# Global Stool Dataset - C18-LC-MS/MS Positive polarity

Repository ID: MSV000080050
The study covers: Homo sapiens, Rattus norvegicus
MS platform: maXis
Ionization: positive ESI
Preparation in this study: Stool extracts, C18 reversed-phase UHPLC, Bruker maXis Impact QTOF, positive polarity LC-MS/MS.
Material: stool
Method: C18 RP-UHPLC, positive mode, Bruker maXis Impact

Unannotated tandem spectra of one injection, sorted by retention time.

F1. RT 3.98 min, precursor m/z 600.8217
129.103 19; 130.049 55; 136.076 26; 137.058 20; 141.106 19; 147.076 100; 159.089 40; 166.087 19; 170.059 25; 171.110 18; 180.101 43; 187.109 19; 195.109 22; 201.127 21; 211.107 19; 213.127 31; 215.135 29; 228.133 60; 229.145 25; 231.120 19; 259.104 22; 260.159 26; 298.153 20; 299.135 18; 301.119 24; 315.182 44; 397.210 21; 599.259 26

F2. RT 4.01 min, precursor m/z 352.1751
120.081 41; 121.082 9; 145.017 20; 161.064 9; 163.028 15; 167.063 7; 181.037 7; 189.044 23; 189.077 10; 191.116 10; 207.053 21; 219.054 16; 233.069 17; 233.104 7; 237.065 11; 251.080 13; 263.081 16; 264.123 8; 277.094 9; 277.129 10; 286.134 8; 289.096 9; 299.142 8; 307.106 15; 308.146 14; 330.162 28; 330.660 13; 352.176 100

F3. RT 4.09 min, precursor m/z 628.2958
129.099 51; 136.077 81; 159.082 53; 167.072 56; 173.125 54; 177.057 55; 183.077 49; 187.105 100; 188.066 52; 198.085 56; 201.120 78; 213.094 52; 215.109 61; 215.138 100; 229.156 52; 239.174 51; 243.134 63; 255.115 51; 255.166 53; 299.199 50; 303.169 60; 337.152 53; 354.169 59; 397.211 60; 478.225 58; 613.283 48; 626.296 49; 628.291 53

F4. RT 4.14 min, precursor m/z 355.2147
101.060 40; 121.065 36; 133.086 86; 136.073 43; 145.085 95; 149.060 42; 151.093 32; 163.113 50; 173.055 38; 177.111 100; 180.101 39; 183.079 88; 184.084 53; 187.117 34; 189.045 36; 194.074 32; 199.181 35; 200.102 34; 205.095 36; 207.050 29; 234.112 29; 282.121 47; 291.124 31; 292.155 32; 335.661 32; 339.160 30; 343.155 34; 344.174 44

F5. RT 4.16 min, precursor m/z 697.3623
116.069 1; 120.081 1; 127.042 1; 133.082 1; 136.073 1; 164.072 2; 180.103 2; 182.082 1; 212.110 1; 213.092 1; 235.077 1; 254.178 1; 301.154 1; 306.128 1; 322.167 1; 367.147 1; 389.144 1; 430.330 1; 452.185 1; 453.222 1; 514.213 1; 535.764 1; 536.268 1; 593.383 1; 678.385 1; 691.353 1; 695.325 1; 697.362 100

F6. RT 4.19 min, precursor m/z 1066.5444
128.071 3; 163.062 2; 430.332 5; 592.383 12; 593.388 5; 1048.534 100; 1049.536 59; 1050.537 20; 1051.534 5

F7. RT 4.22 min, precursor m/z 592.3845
98.094 29; 116.070 28; 120.079 40; 127.041 38; 128.071 31; 129.102 37; 133.103 28; 138.052 29; 141.106 30; 156.078 42; 157.082 29; 159.083 29; 161.104 31; 171.115 47; 177.054 43; 180.101 31; 191.068 37; 216.103 38; 223.142 31; 229.119 32; 229.155 47; 263.139 39; 316.147 34; 335.058 29; 354.177 38; 396.201 100; 590.316 37; 592.382 90

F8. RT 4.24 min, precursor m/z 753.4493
99.045 3; 101.059 6; 117.089 3; 127.076 3; 131.070 6; 133.086 100; 134.089 10; 136.074 3; 145.087 16; 171.102 5; 175.095 8; 177.112 72; 178.114 9; 180.100 2; 189.111 6; 195.122 3; 215.127 10; 219.123 2; 221.138 18; 233.137 5; 239.147 3; 265.163 4; 277.165 6; 283.176 3; 321.191 3; 353.211 2; 386.204 2; 753.443 5

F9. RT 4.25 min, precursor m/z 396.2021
145.017 7; 163.027 5; 167.065 6; 189.043 17; 189.076 5; 207.054 15; 233.070 16; 233.104 4; 242.109 5; 251.079 9; 261.132 5; 263.079 11; 277.095 12; 277.131 4; 289.096 5; 305.156 6; 307.106 6; 317.156 5; 321.154 4; 330.161 4; 343.171 6; 349.184 10; 351.134 5; 352.176 4; 374.188 20; 374.688 6; 393.210 9; 396.201 100

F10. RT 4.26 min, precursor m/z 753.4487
101.059 6; 127.073 4; 131.070 7; 133.086 100; 134.090 6; 145.086 17; 159.090 3; 171.105 3; 175.097 10; 177.112 75; 178.116 6; 180.100 7; 187.106 4; 189.112 10; 203.105 4; 215.127 6; 221.138 12; 222.143 4; 229.152 4; 233.142 8; 251.146 4; 265.164 4; 277.165 5; 278.169 4; 314.154 4; 718.303 5; 751.332 4; 753.441 6

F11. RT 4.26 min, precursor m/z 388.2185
110.072 24; 121.063 26; 124.076 26; 133.086 47; 138.091 27; 144.081 28; 145.084 38; 156.073 38; 159.091 24; 177.112 43; 180.101 92; 193.097 46; 198.125 26; 217.102 51; 221.128 47; 229.097 26; 239.106 25; 261.129 37; 266.122 73; 273.126 25; 301.154 26; 305.158 64; 317.153 34; 344.188 26; 349.180 100; 350.190 27; 361.184 79; 362.188 30

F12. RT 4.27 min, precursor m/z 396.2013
120.079 9; 145.021 9; 156.077 7; 162.088 8; 163.027 11; 173.125 8; 180.101 8; 181.107 8; 189.043 13; 189.077 8; 207.056 15; 211.090 13; 229.153 8; 233.069 21; 233.102 12; 251.078 12; 255.119 14; 263.079 17; 264.120 7; 307.108 8; 333.121 9; 349.187 9; 352.174 14; 374.187 17; 374.691 10; 375.183 8; 393.213 9; 396.201 100

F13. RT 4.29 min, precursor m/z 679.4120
116.069 11; 117.091 12; 120.078 10; 121.083 10; 124.077 10; 129.101 13; 133.087 100; 136.073 11; 175.096 17; 177.111 54; 180.102 13; 187.105 11; 221.134 11; 222.116 17; 226.112 10; 229.153 16; 233.163 11; 234.123 10; 242.113 10; 244.133 11; 303.171 12; 333.195 11; 344.176 11; 373.189 10; 377.146 10; 398.113 11; 552.224 10; 679.412 11

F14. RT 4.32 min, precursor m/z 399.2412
99.044 4; 101.060 22; 102.067 5; 113.060 3; 120.081 3; 124.080 4; 127.077 3; 131.072 6; 133.086 100; 134.090 10; 135.082 3; 139.089 4; 145.086 42; 146.089 5; 151.096 4; 156.084 3; 161.097 4; 166.085 3; 168.105 2; 177.112 29; 180.101 3; 189.112 6; 195.125 3; 207.121 3; 221.141 3; 239.149 2; 283.174 5; 327.198 3

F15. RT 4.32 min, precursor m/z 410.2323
101.060 19; 133.085 55; 145.086 25; 152.063 11; 173.079 13; 177.112 23; 196.052 22; 197.060 14; 211.075 79; 212.082 52; 213.037 30; 217.104 27; 221.083 13; 245.063 35; 254.063 16; 261.130 39; 300.069 71; 301.073 20; 305.158 70; 317.158 29; 332.095 12; 349.184 100; 350.187 17; 361.183 71; 362.187 13; 393.210 93; 394.211 20; 405.210 78

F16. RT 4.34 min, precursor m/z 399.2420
89.062 5; 99.045 7; 101.060 27; 102.067 6; 110.071 5; 127.074 6; 131.071 10; 133.086 100; 134.092 6; 135.091 9; 136.073 6; 139.086 6; 145.086 38; 146.089 9; 151.094 6; 159.061 5; 162.091 4; 166.085 9; 177.112 35; 180.102 10; 189.110 7; 195.091 4; 195.119 5; 211.096 9; 221.132 6; 257.124 5; 271.143 4; 283.180 6

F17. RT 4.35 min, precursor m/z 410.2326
133.087 23; 152.062 8; 169.065 10; 180.056 12; 181.063 10; 196.051 15; 197.059 21; 198.066 8; 211.075 99; 212.082 49; 213.037 23; 213.085 8; 214.040 8; 217.106 8; 243.049 8; 245.063 39; 246.066 10; 254.065 21; 261.131 9; 300.069 100; 301.072 22; 305.158 19; 317.155 15; 332.098 8; 349.184 30; 361.184 20; 393.210 28; 405.208 27

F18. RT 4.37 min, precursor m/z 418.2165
120.079 7; 122.061 7; 133.086 8; 145.018 8; 165.019 8; 166.087 10; 180.103 60; 189.044 9; 193.096 14; 207.055 8; 208.098 6; 233.069 24; 251.082 11; 275.142 7; 277.095 13; 287.148 7; 289.098 7; 293.150 25; 294.157 100; 295.161 13; 301.155 19; 307.109 8; 343.169 9; 349.184 9; 374.191 10; 393.209 16; 396.202 30; 418.217 74

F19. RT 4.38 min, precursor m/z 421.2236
120.082 3; 122.061 13; 123.061 2; 134.096 3; 138.090 2; 166.084 2; 167.070 6; 179.094 3; 180.102 100; 181.105 12; 205.108 3; 241.134 2; 283.145 2; 294.158 5; 295.160 5; 299.108 2; 301.155 25; 302.157 4; 421.222 5

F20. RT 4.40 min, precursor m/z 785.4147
136.078 7; 147.117 8; 165.055 5; 166.087 8; 177.056 23; 177.084 5; 177.111 8; 180.099 14; 182.083 8; 186.090 5; 204.104 6; 213.125 7; 229.154 5; 245.116 8; 272.087 5; 285.159 7; 287.058 9; 289.156 7; 301.157 13; 303.173 5; 339.109 9; 344.141 5; 408.183 6; 440.226 5; 440.733 5; 726.316 5; 783.290 6; 785.413 100

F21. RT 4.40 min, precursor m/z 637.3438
120.080 10; 180.102 27; 182.119 11; 216.123 73; 229.154 100; 230.159 21; 234.134 38; 246.110 17; 264.124 32; 284.091 10; 297.159 55; 298.166 17; 299.174 18; 309.157 17; 325.155 48; 327.169 52; 328.174 10; 337.157 12; 343.165 10; 345.180 41; 346.180 13; 355.167 31; 363.190 23; 373.177 20; 391.186 16; 553.301 14; 565.309 10; 583.308 20

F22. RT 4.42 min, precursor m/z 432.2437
101.059 11; 133.085 64; 144.076 7; 145.085 23; 177.111 20; 180.101 12; 213.090 27; 217.102 19; 221.138 8; 261.130 28; 262.136 8; 263.135 7; 273.129 9; 287.143 6; 305.155 38; 306.160 12; 317.154 29; 331.171 13; 349.181 71; 350.185 16; 361.181 48; 362.185 8; 375.197 9; 393.208 100; 394.213 18; 405.208 71; 406.212 11; 419.224 6

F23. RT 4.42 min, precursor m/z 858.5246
101.060 5; 131.069 7; 133.086 100; 134.088 9; 145.085 9; 171.101 4; 175.096 13; 177.111 70; 178.115 6; 189.112 4; 215.126 7; 219.121 4; 221.137 20; 222.140 3; 233.138 6; 239.147 3; 265.164 9; 277.164 8; 283.174 2; 309.188 5; 321.189 4; 327.198 3; 353.214 3; 365.216 3; 841.499 19; 842.500 7; 858.525 19

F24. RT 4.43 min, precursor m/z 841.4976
89.058 3; 101.060 4; 131.071 7; 133.085 100; 134.089 7; 145.085 9; 171.100 5; 175.094 9; 177.111 67; 178.115 5; 180.103 3; 187.102 3; 189.113 6; 195.119 3; 215.128 8; 219.121 4; 221.136 14; 229.155 3; 233.138 3; 239.149 4; 259.151 2; 265.163 5; 303.173 2; 309.191 4; 321.190 2; 353.218 3; 365.213 3; 841.496 7

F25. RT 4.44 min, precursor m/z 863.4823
133.085 2; 177.112 1; 863.483 100

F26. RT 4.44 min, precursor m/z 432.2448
101.059 5; 112.075 15; 114.091 6; 124.075 9; 131.119 5; 133.085 29; 144.076 6; 145.085 8; 166.086 5; 173.078 8; 177.111 12; 180.101 100; 181.104 16; 213.090 6; 217.103 11; 261.130 15; 303.170 21; 304.172 6; 305.156 20; 317.158 14; 349.183 27; 350.186 8; 361.182 22; 393.209 35; 394.216 7; 405.208 27; 414.336 97; 415.341 23

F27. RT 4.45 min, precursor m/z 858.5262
101.059 11; 131.070 5; 133.086 100; 134.089 8; 145.085 12; 171.103 8; 175.095 9; 177.112 70; 178.116 9; 180.101 4; 189.111 5; 215.127 13; 219.123 4; 221.138 23; 229.154 3; 233.138 4; 259.152 6; 265.164 9; 277.164 7; 283.175 3; 309.191 6; 327.196 4; 353.215 6; 365.217 4; 841.503 21; 842.502 7; 843.510 4; 858.527 23

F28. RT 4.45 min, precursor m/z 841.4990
101.059 10; 131.069 6; 133.028 5; 133.085 100; 145.085 6; 171.100 9; 175.095 10; 177.112 54; 178.113 6; 180.102 9; 189.108 9; 215.135 12; 221.137 13; 225.088 4; 229.156 12; 233.140 7; 239.150 5; 261.135 4; 265.165 6; 301.151 5; 303.171 10; 309.194 4; 343.163 6; 418.172 5; 427.216 7; 551.346 5; 641.254 5; 841.487 5

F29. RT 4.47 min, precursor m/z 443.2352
120.079 6; 124.076 10; 128.106 9; 133.086 31; 136.076 8; 141.066 7; 145.087 12; 145.134 18; 154.094 8; 177.111 21; 180.101 100; 181.105 13; 192.104 6; 221.131 7; 281.131 9; 299.138 79; 300.141 13; 301.153 24; 303.170 8; 305.178 6; 317.148 56; 318.154 12; 319.173 6; 321.204 19; 343.165 6; 440.232 8; 440.733 7; 443.236 17

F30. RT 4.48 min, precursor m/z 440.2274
101.060 27; 119.086 8; 123.081 15; 124.075 24; 131.072 10; 133.086 95; 134.091 11; 141.065 12; 145.086 35; 152.068 9; 161.127 9; 162.090 16; 177.113 38; 180.102 55; 181.103 15; 195.122 9; 207.115 9; 221.136 9; 226.109 8; 239.146 9; 281.125 16; 299.137 100; 300.141 29; 317.149 97; 318.155 19; 321.189 8; 438.209 11; 440.225 37
